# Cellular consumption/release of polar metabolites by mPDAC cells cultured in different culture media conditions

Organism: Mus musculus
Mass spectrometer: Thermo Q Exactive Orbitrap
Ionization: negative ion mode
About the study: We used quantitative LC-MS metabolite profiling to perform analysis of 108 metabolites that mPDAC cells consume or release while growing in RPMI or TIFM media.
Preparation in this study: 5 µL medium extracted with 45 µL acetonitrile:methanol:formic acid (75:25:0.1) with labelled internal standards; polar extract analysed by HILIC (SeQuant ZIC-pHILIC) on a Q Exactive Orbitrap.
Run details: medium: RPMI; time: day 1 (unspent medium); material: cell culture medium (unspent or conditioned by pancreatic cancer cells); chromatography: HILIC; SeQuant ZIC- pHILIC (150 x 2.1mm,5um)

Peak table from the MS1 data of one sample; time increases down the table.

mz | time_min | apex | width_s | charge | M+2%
305.081 | 10.52 | 4.8e4 | 4 | - | -
335.055 | 10.52 | 4.2e4 | 7 | - | -
317.162 | 10.52 | 3.0e4 | 6 | - | -
98.802 | 10.52 | 2.4e4 | 14 | - | -
127.898 | 10.52 | 2.2e4 | 12 | - | -
311.171 | 10.52 | 2.1e4 | 6 | - | -
91.051 | 10.54 | 2.0e5 | 5 | - | -
310.098 | 10.54 | 1.9e5 | 6 | - | -
306.084 | 10.54 | 5.5e4 | 7 | - | -
332.080 | 10.54 | 5.0e4 | 8 | - | -
140.073 | 10.54 | 3.5e4 | 20 | - | -
85.195 | 10.54 | 2.9e4 | 30 | - | -
463.864 | 10.54 | 2.6e4 | 15 | - | -
74.215 | 10.54 | 2.1e4 | 15 | - | -
136.026 | 10.56 | 6.4e4 | 12 | - | -
553.858 | 10.56 | 3.5e4 | 7 | - | -
469.131 | 10.56 | 3.3e4 | 6 | - | -
162.539 | 10.56 | 2.4e4 | 62 | - | -
326.014 | 10.56 | 2.4e4 | 6 | - | -
111.021 | 10.56 | 2.4e4 | 6 | - | -
75.477 | 10.56 | 1.9e4 | 15 | - | -
166.083 | 10.58 | 2.0e5 | 12 | - | -
136.056 | 10.58 | 7.1e4 | 17 | - | -
124.002 | 10.58 | 3.7e4 | 36 | - | -
294.400 | 10.58 | 3.1e4 | 14 | - | -
209.014 | 10.58 | 2.7e4 | 11 | - | -
271.321 | 10.58 | 2.3e4 | 36 | - | -
159.067 | 10.58 | 2.2e4 | 35 | - | -
175.062 | 10.58 | 2.0e4 | 14 | - | -
136.052 | 10.60 | 1.7e5 | 15 | - | -
136.060 | 10.60 | 1.5e5 | 7 | - | -
115.004 | 10.60 | 1.4e5 | 11 | - | -
136.031 | 10.60 | 1.1e5 | 15 | - | -
132.035 | 10.60 | 9.3e4 | 15 | - | -
136.067 | 10.60 | 9.2e4 | 6 | - | -
136.028 | 10.60 | 8.1e4 | 18 | - | -
159.557 | 10.60 | 6.9e4 | 7 | - | -
132.038 | 10.60 | 6.1e4 | 13 | - | -
136.086 | 10.60 | 5.4e4 | 23 | - | -
132.045 | 10.60 | 5.1e4 | 11 | - | -
